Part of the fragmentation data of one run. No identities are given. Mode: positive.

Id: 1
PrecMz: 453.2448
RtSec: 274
masses: [119.083, 223.128, 250.137, 281.135, 320.144, 433.252, 439.266, 451.270, 451.315, 453.244]
heights: [9, 8, 9, 8, 8, 8, 8, 37, 8, 100]

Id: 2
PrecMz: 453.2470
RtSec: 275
masses: [151.044, 151.109, 161.088, 181.120, 227.126, 283.167, 451.169, 451.228, 451.269, 453.244]
heights: [3, 3, 4, 4, 8, 3, 5, 8, 19, 100]

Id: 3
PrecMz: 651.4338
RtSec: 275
masses: [99.045, 132.108, 263.164, 267.152, 287.685, 335.217, 347.181, 649.218, 649.365, 651.428]
heights: [7, 5, 5, 6, 6, 5, 5, 6, 10, 100]

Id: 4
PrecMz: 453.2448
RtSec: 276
masses: [165.062, 204.066, 209.118, 227.129, 265.186, 267.159, 433.316, 451.266, 451.343, 453.246]
heights: [13, 9, 11, 18, 12, 9, 11, 36, 10, 100]

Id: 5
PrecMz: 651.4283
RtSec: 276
masses: [125.058, 184.074, 337.166, 432.285, 451.221, 591.343, 649.252, 649.300, 649.362, 651.428]
heights: [8, 8, 7, 7, 7, 7, 8, 9, 16, 100]

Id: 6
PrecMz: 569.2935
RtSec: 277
masses: [151.109, 183.099, 213.116, 371.178, 395.197, 410.184, 566.357, 567.318, 567.365, 569.292]
heights: [7, 7, 6, 6, 6, 9, 10, 34, 10, 100]

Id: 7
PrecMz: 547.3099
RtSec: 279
masses: [125.095, 227.124, 335.186, 397.208, 401.215, 415.232, 511.315, 529.295, 545.229, 545.344]
heights: [22, 46, 24, 21, 27, 30, 24, 40, 23, 100]

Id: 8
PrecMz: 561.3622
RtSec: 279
masses: [227.125, 275.142, 503.290, 505.368, 523.363, 529.313, 541.370, 542.290, 558.426, 559.323]
heights: [16, 19, 15, 14, 18, 16, 15, 15, 29, 100]

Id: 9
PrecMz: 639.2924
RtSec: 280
masses: [209.112, 227.131, 247.165, 438.218, 478.291, 619.401, 636.389, 637.324, 637.399, 639.293]
heights: [20, 17, 15, 16, 17, 15, 22, 35, 33, 100]

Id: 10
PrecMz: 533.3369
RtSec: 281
masses: [143.104, 184.075, 373.218, 387.242, 515.333, 518.331, 519.328, 531.285, 531.333, 531.372]
heights: [35, 100, 39, 73, 41, 42, 59, 88, 57, 79]

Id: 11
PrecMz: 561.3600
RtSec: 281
masses: [85.068, 109.066, 109.099, 239.113, 447.256, 461.287, 543.365, 558.825, 559.324, 561.357]
heights: [5, 8, 6, 4, 5, 6, 4, 6, 24, 100]

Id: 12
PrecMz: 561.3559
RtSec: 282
masses: [97.101, 143.106, 211.133, 213.113, 227.125, 363.216, 445.256, 559.286, 559.327, 561.359]
heights: [6, 6, 6, 6, 8, 9, 6, 12, 15, 100]

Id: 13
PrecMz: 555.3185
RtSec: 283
masses: [193.161, 227.125, 245.145, 360.248, 410.278, 539.352, 552.325, 553.264, 553.340, 555.311]
heights: [8, 26, 9, 8, 9, 12, 9, 19, 26, 100]

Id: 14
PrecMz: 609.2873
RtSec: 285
masses: [209.076, 309.199, 369.227, 423.193, 435.206, 539.281, 606.407, 607.301, 607.348, 609.287]
heights: [17, 11, 11, 24, 15, 11, 13, 19, 21, 100]

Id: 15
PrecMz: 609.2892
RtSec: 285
masses: [119.078, 301.166, 423.201, 437.259, 606.319, 606.376, 606.422, 607.326, 607.427, 609.290]
heights: [5, 5, 6, 5, 10, 6, 6, 20, 6, 100]

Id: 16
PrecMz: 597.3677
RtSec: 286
masses: [167.104, 180.100, 351.214, 394.295, 409.183, 465.194, 559.295, 594.334, 595.328, 597.364]
heights: [8, 8, 9, 7, 9, 8, 8, 14, 39, 100]

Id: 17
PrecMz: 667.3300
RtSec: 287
masses: [125.097, 171.100, 283.104, 351.214, 381.219, 663.396, 664.374, 665.326, 665.449, 667.329]
heights: [11, 13, 11, 18, 10, 11, 18, 22, 100, 51]

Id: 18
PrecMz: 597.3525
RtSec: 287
masses: [83.085, 137.097, 161.131, 175.135, 233.171, 494.288, 523.271, 594.323, 595.349, 597.360]
heights: [13, 15, 17, 14, 15, 11, 13, 19, 53, 100]

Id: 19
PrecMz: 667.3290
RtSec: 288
masses: [189.111, 351.211, 415.242, 569.300, 664.349, 664.416, 665.308, 665.349, 665.444, 667.322]
heights: [9, 7, 8, 7, 9, 15, 13, 12, 100, 46]

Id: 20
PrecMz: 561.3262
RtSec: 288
masses: [125.096, 227.126, 355.213, 373.221, 387.239, 401.218, 525.306, 543.317, 559.321, 561.334]
heights: [44, 41, 50, 56, 42, 56, 65, 100, 52, 73]

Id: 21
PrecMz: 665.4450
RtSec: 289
masses: [133.100, 211.109, 227.125, 251.125, 351.210, 417.281, 662.419, 663.290, 663.390, 665.443]
heights: [4, 4, 3, 4, 3, 4, 4, 6, 11, 100]

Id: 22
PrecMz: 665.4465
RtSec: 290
masses: [185.091, 227.125, 236.092, 275.194, 475.257, 662.392, 663.299, 663.349, 663.399, 665.445]
heights: [3, 4, 3, 3, 4, 3, 5, 6, 7, 100]

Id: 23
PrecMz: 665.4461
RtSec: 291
masses: [227.124, 351.181, 353.190, 457.234, 662.362, 662.404, 663.326, 663.386, 663.437, 665.444]
heights: [3, 5, 3, 2, 3, 3, 5, 8, 4, 100]

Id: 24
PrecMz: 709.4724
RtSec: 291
masses: [111.081, 184.070, 245.135, 347.193, 393.221, 519.296, 587.040, 706.542, 707.446, 709.474]
heights: [4, 4, 4, 4, 4, 5, 5, 5, 7, 100]

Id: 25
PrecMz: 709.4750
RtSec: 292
masses: [161.096, 184.073, 293.140, 415.205, 577.321, 706.383, 707.313, 707.357, 707.425, 709.471]
heights: [4, 5, 4, 5, 4, 4, 6, 7, 6, 100]

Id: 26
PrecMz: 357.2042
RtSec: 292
masses: [109.101, 121.098, 165.057, 234.157, 245.066, 254.129, 263.073, 355.186, 355.283, 357.205]
heights: [9, 10, 9, 10, 13, 9, 15, 11, 15, 100]

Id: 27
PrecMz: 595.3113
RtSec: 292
masses: [99.080, 117.089, 175.131, 233.175, 409.215, 410.215, 435.185, 592.314, 593.335, 595.307]
heights: [10, 33, 27, 20, 13, 10, 10, 12, 43, 100]

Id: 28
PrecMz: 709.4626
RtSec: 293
masses: [125.099, 184.076, 339.250, 434.267, 688.394, 694.420, 706.344, 707.359, 707.445, 709.469]
heights: [10, 27, 7, 8, 6, 7, 10, 12, 8, 100]

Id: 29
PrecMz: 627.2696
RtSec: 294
masses: [227.059, 227.127, 263.074, 457.171, 624.032, 624.308, 624.423, 625.323, 625.362, 627.273]
heights: [17, 34, 14, 17, 67, 19, 17, 26, 16, 100]

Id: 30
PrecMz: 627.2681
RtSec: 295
masses: [227.057, 249.066, 436.195, 439.163, 542.010, 623.304, 624.037, 624.308, 625.313, 627.273]
heights: [14, 14, 14, 23, 15, 15, 45, 100, 71, 45]

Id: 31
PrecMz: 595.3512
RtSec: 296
masses: [83.090, 193.121, 227.125, 351.213, 541.358, 592.327, 592.370, 593.324, 593.367, 595.344]
heights: [7, 8, 11, 8, 8, 10, 11, 51, 20, 100]

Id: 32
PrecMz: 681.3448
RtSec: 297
masses: [123.037, 135.111, 245.135, 367.209, 439.243, 493.236, 678.411, 679.330, 679.418, 681.347]
heights: [10, 14, 12, 9, 10, 9, 15, 43, 48, 100]

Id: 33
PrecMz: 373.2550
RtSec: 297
masses: [99.082, 133.109, 157.099, 173.099, 209.986, 225.037, 293.214, 301.122, 371.215, 373.257]
heights: [6, 8, 6, 6, 6, 6, 7, 7, 9, 100]

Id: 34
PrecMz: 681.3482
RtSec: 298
masses: [185.069, 283.220, 365.096, 365.200, 365.228, 462.035, 493.237, 679.335, 679.427, 681.347]
heights: [13, 11, 11, 11, 11, 12, 15, 36, 26, 100]

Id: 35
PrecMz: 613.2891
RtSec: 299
masses: [117.092, 227.061, 227.126, 231.053, 235.089, 245.077, 425.184, 579.296, 611.307, 613.290]
heights: [18, 20, 29, 18, 15, 18, 44, 23, 100, 92]

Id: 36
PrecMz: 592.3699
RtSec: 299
masses: [125.095, 227.128, 369.227, 387.238, 409.219, 415.236, 437.218, 557.333, 558.337, 592.377]
heights: [41, 73, 74, 99, 100, 87, 49, 94, 41, 73]

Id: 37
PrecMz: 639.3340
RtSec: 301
masses: [191.141, 451.232, 455.229, 477.235, 619.346, 636.355, 636.391, 636.435, 637.321, 639.336]
heights: [9, 15, 13, 9, 10, 10, 14, 11, 29, 100]

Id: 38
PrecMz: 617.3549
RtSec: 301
masses: [245.935, 246.919, 269.936, 274.933, 287.943, 393.971, 413.967, 477.989, 540.004, 558.013]
heights: [48, 34, 27, 26, 25, 39, 28, 36, 100, 32]

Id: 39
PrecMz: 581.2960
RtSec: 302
masses: [99.044, 377.228, 391.239, 398.312, 409.255, 413.223, 578.286, 578.388, 579.343, 581.295]
heights: [11, 9, 13, 9, 9, 10, 11, 9, 57, 100]

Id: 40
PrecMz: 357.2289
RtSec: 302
masses: [105.068, 203.180, 211.064, 229.081, 235.084, 337.217, 342.194, 343.215, 355.280, 357.228]
heights: [66, 52, 84, 59, 61, 49, 75, 61, 71, 100]

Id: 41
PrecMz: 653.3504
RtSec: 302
masses: [267.110, 305.138, 331.223, 437.218, 493.301, 650.331, 650.368, 651.326, 651.366, 653.353]
heights: [21, 15, 16, 23, 17, 30, 41, 66, 69, 100]

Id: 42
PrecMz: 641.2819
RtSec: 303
masses: [227.127, 245.067, 263.083, 301.097, 383.205, 453.183, 471.189, 625.330, 639.328, 641.278]
heights: [38, 36, 24, 22, 20, 31, 25, 19, 53, 100]

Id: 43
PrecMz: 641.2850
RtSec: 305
masses: [227.057, 227.128, 245.069, 453.174, 453.252, 471.191, 638.363, 639.354, 639.424, 641.285]
heights: [18, 34, 14, 25, 9, 12, 9, 19, 8, 100]

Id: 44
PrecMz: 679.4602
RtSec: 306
masses: [227.128, 305.136, 415.227, 471.257, 493.243, 641.464, 676.395, 677.314, 677.400, 679.460]
heights: [2, 1, 1, 2, 2, 1, 3, 3, 2, 100]

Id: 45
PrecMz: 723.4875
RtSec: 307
masses: [120.092, 184.072, 186.079, 237.150, 411.235, 719.413, 720.405, 720.545, 721.390, 723.488]
heights: [3, 3, 3, 3, 3, 3, 3, 3, 10, 100]

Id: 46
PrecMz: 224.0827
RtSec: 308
masses: [90.006, 120.074, 131.033, 132.082, 133.088, 134.089, 146.093, 148.111, 149.113, 224.082]
heights: [6, 8, 6, 14, 27, 5, 5, 100, 10, 51]

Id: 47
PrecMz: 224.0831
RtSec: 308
masses: [90.009, 130.063, 133.089, 134.092, 146.094, 147.101, 148.110, 149.117, 180.142, 224.083]
heights: [5, 6, 33, 8, 4, 6, 100, 11, 5, 36]

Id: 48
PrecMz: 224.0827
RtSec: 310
masses: [90.008, 117.069, 132.080, 133.089, 148.082, 148.111, 149.112, 159.052, 159.078, 224.081]
heights: [5, 4, 6, 35, 12, 100, 12, 4, 4, 76]

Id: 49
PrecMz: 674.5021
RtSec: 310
masses: [109.063, 117.093, 161.092, 175.139, 291.209, 357.204, 433.234, 472.322, 671.343, 674.498]
heights: [18, 20, 19, 28, 35, 21, 23, 20, 26, 100]

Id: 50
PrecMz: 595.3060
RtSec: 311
masses: [193.121, 335.211, 373.223, 416.276, 423.206, 579.357, 592.323, 592.374, 593.324, 595.308]
heights: [6, 6, 5, 5, 6, 9, 10, 6, 34, 100]

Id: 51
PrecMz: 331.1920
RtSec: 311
masses: [81.072, 109.095, 148.109, 190.122, 213.109, 219.207, 224.094, 251.143, 294.265, 329.167]
heights: [52, 72, 93, 56, 78, 57, 100, 61, 69, 65]

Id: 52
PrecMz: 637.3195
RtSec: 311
masses: [209.076, 228.084, 318.207, 327.098, 333.205, 463.263, 634.356, 635.335, 635.394, 637.318]
heights: [11, 10, 11, 11, 15, 12, 21, 39, 23, 100]

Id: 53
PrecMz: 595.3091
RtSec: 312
masses: [211.095, 227.127, 287.021, 407.201, 437.221, 579.360, 592.322, 592.367, 593.331, 595.310]
heights: [5, 9, 5, 5, 5, 5, 9, 8, 28, 100]

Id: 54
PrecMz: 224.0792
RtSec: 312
masses: [91.043, 133.090, 135.077, 141.092, 148.111, 149.119, 165.091, 187.144, 200.968, 224.082]
heights: [7, 16, 11, 8, 100, 10, 10, 10, 7, 64]

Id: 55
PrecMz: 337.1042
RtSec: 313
masses: [137.059, 145.093, 153.086, 165.093, 200.069, 213.147, 317.180, 335.180, 335.217, 337.100]
heights: [7, 8, 8, 8, 7, 8, 10, 8, 71, 100]

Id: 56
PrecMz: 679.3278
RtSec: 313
masses: [184.072, 351.212, 365.197, 407.213, 491.215, 676.366, 676.410, 677.356, 677.449, 679.327]
heights: [24, 18, 19, 16, 19, 20, 27, 36, 32, 100]

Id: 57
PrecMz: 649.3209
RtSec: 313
masses: [135.080, 228.135, 335.191, 363.185, 617.378, 646.362, 647.329, 647.382, 647.413, 649.323]
heights: [12, 12, 12, 12, 13, 11, 15, 16, 24, 100]

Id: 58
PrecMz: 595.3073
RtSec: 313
masses: [227.052, 396.215, 402.271, 407.200, 437.212, 592.352, 593.325, 593.361, 593.406, 595.309]
heights: [2, 2, 3, 4, 4, 4, 20, 11, 4, 100]

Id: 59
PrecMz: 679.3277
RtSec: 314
masses: [184.070, 193.076, 221.073, 335.220, 491.235, 492.228, 665.332, 677.342, 677.434, 679.327]
heights: [16, 9, 12, 12, 10, 9, 9, 23, 42, 100]

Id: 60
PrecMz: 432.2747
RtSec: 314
masses: [109.096, 133.061, 318.172, 319.204, 397.192, 405.166, 406.167, 423.172, 428.177, 432.275]
heights: [15, 13, 83, 19, 12, 30, 31, 13, 12, 100]

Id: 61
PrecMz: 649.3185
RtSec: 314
masses: [153.090, 249.110, 335.172, 335.214, 461.217, 646.317, 647.327, 647.369, 647.427, 649.320]
heights: [5, 8, 6, 5, 5, 5, 5, 8, 8, 100]

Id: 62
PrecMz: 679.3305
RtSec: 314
masses: [111.039, 181.128, 184.073, 438.221, 489.281, 491.225, 676.394, 677.373, 677.444, 679.330]
heights: [6, 9, 19, 6, 7, 7, 8, 15, 100, 66]

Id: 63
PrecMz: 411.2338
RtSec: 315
masses: [83.085, 93.070, 131.087, 163.107, 167.104, 301.154, 328.694, 405.160, 409.344, 411.233]
heights: [9, 9, 9, 9, 9, 9, 10, 9, 10, 100]

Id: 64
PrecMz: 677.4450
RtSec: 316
masses: [184.076, 189.129, 203.108, 360.179, 437.218, 469.254, 638.390, 674.389, 675.381, 677.444]
heights: [8, 7, 6, 6, 9, 5, 5, 7, 17, 100]

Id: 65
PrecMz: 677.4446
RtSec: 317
masses: [184.074, 185.077, 227.128, 353.101, 357.159, 367.209, 536.184, 659.411, 675.347, 677.445]
heights: [11, 5, 9, 5, 5, 5, 5, 6, 13, 100]

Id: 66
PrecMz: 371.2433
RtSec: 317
masses: [109.103, 113.058, 125.104, 164.157, 171.104, 222.111, 340.182, 356.212, 357.216, 371.246]
heights: [25, 28, 29, 26, 22, 22, 20, 93, 39, 100]

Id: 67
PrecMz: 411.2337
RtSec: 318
masses: [99.044, 107.088, 157.102, 199.137, 237.120, 253.142, 291.161, 393.355, 405.152, 411.236]
heights: [7, 7, 9, 9, 8, 11, 7, 11, 7, 100]

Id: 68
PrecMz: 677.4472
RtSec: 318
masses: [184.071, 205.117, 215.139, 411.242, 453.260, 657.372, 661.425, 675.350, 675.394, 677.444]
heights: [10, 6, 6, 5, 6, 5, 5, 7, 6, 100]

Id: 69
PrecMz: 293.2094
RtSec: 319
masses: [129.086, 147.122, 149.095, 153.089, 156.099, 161.099, 227.063, 277.214, 291.195, 293.206]
heights: [10, 11, 11, 11, 10, 12, 13, 17, 11, 100]

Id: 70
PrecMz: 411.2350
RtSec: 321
masses: [170.113, 270.249, 277.002, 389.163, 392.301, 392.340, 405.165, 409.249, 409.315, 411.239]
heights: [6, 5, 6, 5, 6, 6, 9, 13, 7, 100]

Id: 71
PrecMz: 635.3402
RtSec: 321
masses: [157.102, 249.106, 261.152, 335.190, 389.223, 447.239, 517.301, 633.313, 633.359, 635.342]
heights: [10, 14, 10, 10, 11, 9, 10, 15, 23, 100]

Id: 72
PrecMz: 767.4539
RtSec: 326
masses: [211.095, 227.128, 475.252, 511.342, 579.323, 579.354, 763.408, 765.382, 765.435, 767.453]
heights: [10, 13, 8, 8, 12, 14, 8, 18, 25, 100]

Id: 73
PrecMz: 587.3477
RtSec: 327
masses: [125.094, 171.099, 189.112, 227.126, 381.223, 399.237, 400.235, 415.230, 569.334, 587.345]
heights: [32, 41, 44, 56, 37, 100, 28, 36, 94, 30]

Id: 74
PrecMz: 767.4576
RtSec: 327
masses: [227.125, 331.204, 353.236, 579.349, 580.353, 749.029, 764.432, 765.381, 765.449, 767.457]
heights: [5, 6, 6, 11, 8, 5, 7, 15, 26, 100]

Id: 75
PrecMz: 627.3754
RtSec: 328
masses: [227.127, 315.192, 340.236, 439.265, 443.264, 609.338, 624.031, 624.342, 625.046, 625.333]
heights: [20, 36, 13, 33, 14, 15, 100, 49, 17, 38]

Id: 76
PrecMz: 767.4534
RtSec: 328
masses: [227.126, 341.274, 351.172, 415.235, 424.159, 579.347, 764.431, 765.420, 765.458, 767.452]
heights: [6, 7, 6, 6, 6, 15, 11, 17, 18, 100]

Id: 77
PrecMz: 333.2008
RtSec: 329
masses: [85.071, 121.103, 135.116, 149.053, 201.165, 217.147, 252.190, 315.200, 319.165, 333.202]
heights: [14, 18, 12, 8, 14, 8, 8, 21, 9, 100]

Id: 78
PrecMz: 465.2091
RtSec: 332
masses: [93.067, 97.101, 137.058, 153.093, 166.125, 385.293, 419.171, 442.194, 463.260, 463.302]
heights: [10, 10, 14, 25, 10, 100, 19, 15, 19, 20]

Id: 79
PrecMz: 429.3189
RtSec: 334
masses: [94.065, 99.080, 109.073, 215.111, 290.164, 381.189, 409.310, 410.312, 411.332, 429.314]
heights: [12, 12, 13, 14, 14, 13, 15, 13, 13, 100]

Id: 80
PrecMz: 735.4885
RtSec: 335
masses: [227.102, 385.294, 419.176, 420.176, 421.208, 489.252, 715.443, 732.461, 733.406, 735.488]
heights: [4, 9, 5, 5, 4, 5, 4, 6, 5, 100]

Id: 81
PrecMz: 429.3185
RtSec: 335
masses: [111.045, 127.070, 130.047, 217.031, 262.061, 292.194, 401.160, 427.306, 427.358, 429.318]
heights: [9, 9, 7, 6, 7, 6, 7, 16, 8, 100]

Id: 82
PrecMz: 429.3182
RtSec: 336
masses: [109.098, 135.125, 165.084, 233.186, 293.216, 411.284, 411.362, 425.894, 427.283, 429.317]
heights: [11, 9, 10, 10, 10, 9, 13, 9, 9, 100]

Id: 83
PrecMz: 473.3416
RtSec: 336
masses: [81.071, 109.099, 117.093, 177.112, 215.143, 419.173, 436.336, 455.369, 471.328, 473.346]
heights: [13, 13, 15, 19, 13, 13, 11, 11, 16, 100]

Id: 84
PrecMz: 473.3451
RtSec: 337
masses: [125.095, 143.104, 175.131, 205.151, 435.328, 439.349, 453.330, 455.320, 471.313, 473.348]
heights: [20, 28, 23, 14, 16, 15, 15, 18, 31, 100]

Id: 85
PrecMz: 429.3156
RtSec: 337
masses: [111.080, 143.116, 185.133, 378.301, 391.295, 393.309, 409.312, 413.344, 427.321, 429.320]
heights: [12, 10, 13, 10, 10, 10, 10, 12, 20, 100]

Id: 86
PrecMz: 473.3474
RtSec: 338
masses: [95.087, 107.081, 177.033, 187.151, 223.108, 317.205, 356.169, 470.342, 471.342, 473.346]
heights: [13, 10, 10, 9, 10, 15, 11, 9, 17, 100]

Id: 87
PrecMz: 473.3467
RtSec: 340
masses: [99.081, 133.102, 137.111, 233.186, 426.210, 439.353, 455.312, 455.367, 471.343, 473.342]
heights: [15, 17, 12, 10, 11, 12, 12, 11, 16, 100]

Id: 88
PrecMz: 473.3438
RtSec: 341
masses: [204.099, 305.172, 387.297, 439.327, 457.337, 457.363, 470.386, 471.314, 471.342, 473.342]
heights: [7, 8, 7, 9, 9, 9, 9, 8, 10, 100]

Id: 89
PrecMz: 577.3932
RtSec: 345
masses: [117.086, 455.340, 477.266, 495.386, 496.341, 496.379, 556.281, 575.286, 575.356, 577.392]
heights: [1, 2, 1, 7, 1, 2, 1, 14, 3, 100]

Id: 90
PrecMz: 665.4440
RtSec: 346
masses: [89.058, 227.132, 543.391, 583.438, 661.098, 662.400, 663.337, 663.404, 663.446, 665.444]
heights: [3, 3, 3, 6, 3, 3, 81, 8, 4, 100]

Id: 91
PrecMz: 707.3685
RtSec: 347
masses: [171.102, 184.066, 587.427, 605.415, 606.424, 704.412, 704.520, 705.396, 705.422, 707.364]
heights: [8, 6, 9, 8, 8, 6, 13, 11, 13, 100]

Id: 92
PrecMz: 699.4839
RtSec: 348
masses: [83.048, 101.059, 371.163, 399.232, 429.248, 605.426, 606.417, 679.443, 697.398, 697.454]
heights: [11, 75, 33, 15, 12, 100, 24, 13, 36, 16]

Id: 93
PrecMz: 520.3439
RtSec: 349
masses: [104.107, 184.037, 184.072, 261.142, 293.210, 517.323, 517.373, 518.333, 518.379, 520.343]
heights: [28, 12, 100, 10, 10, 17, 32, 10, 27, 90]

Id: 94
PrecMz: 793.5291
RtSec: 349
masses: [297.169, 394.223, 469.229, 621.319, 693.474, 694.480, 789.432, 791.452, 791.608, 793.527]
heights: [5, 5, 5, 5, 33, 7, 7, 10, 6, 100]

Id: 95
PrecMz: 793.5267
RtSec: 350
masses: [133.100, 179.108, 189.114, 241.134, 479.270, 693.479, 694.482, 790.518, 791.442, 793.530]
heights: [6, 5, 6, 6, 5, 17, 5, 5, 9, 100]

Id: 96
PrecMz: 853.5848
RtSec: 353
masses: [117.091, 184.073, 245.135, 431.234, 833.513, 850.520, 850.697, 851.426, 851.526, 853.586]
heights: [2, 3, 2, 2, 2, 2, 2, 2, 3, 100]

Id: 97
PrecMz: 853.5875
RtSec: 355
masses: [184.073, 283.150, 313.271, 487.303, 513.278, 849.654, 850.479, 850.645, 851.483, 853.585]
heights: [2, 1, 2, 2, 1, 1, 2, 1, 3, 100]

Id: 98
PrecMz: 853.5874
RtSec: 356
masses: [171.104, 208.144, 211.136, 219.102, 227.127, 279.224, 371.240, 849.638, 851.560, 853.587]
heights: [1, 1, 1, 1, 1, 1, 1, 2, 1, 100]

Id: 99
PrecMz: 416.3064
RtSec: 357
masses: [87.047, 108.085, 115.072, 117.089, 137.104, 146.113, 157.122, 175.134, 233.175, 416.312]
heights: [13, 100, 12, 72, 27, 12, 21, 30, 26, 40]

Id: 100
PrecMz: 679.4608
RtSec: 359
masses: [171.009, 184.071, 195.094, 229.150, 324.205, 337.205, 341.212, 359.224, 677.384, 679.461]
heights: [8, 12, 5, 5, 6, 7, 10, 12, 10, 100]
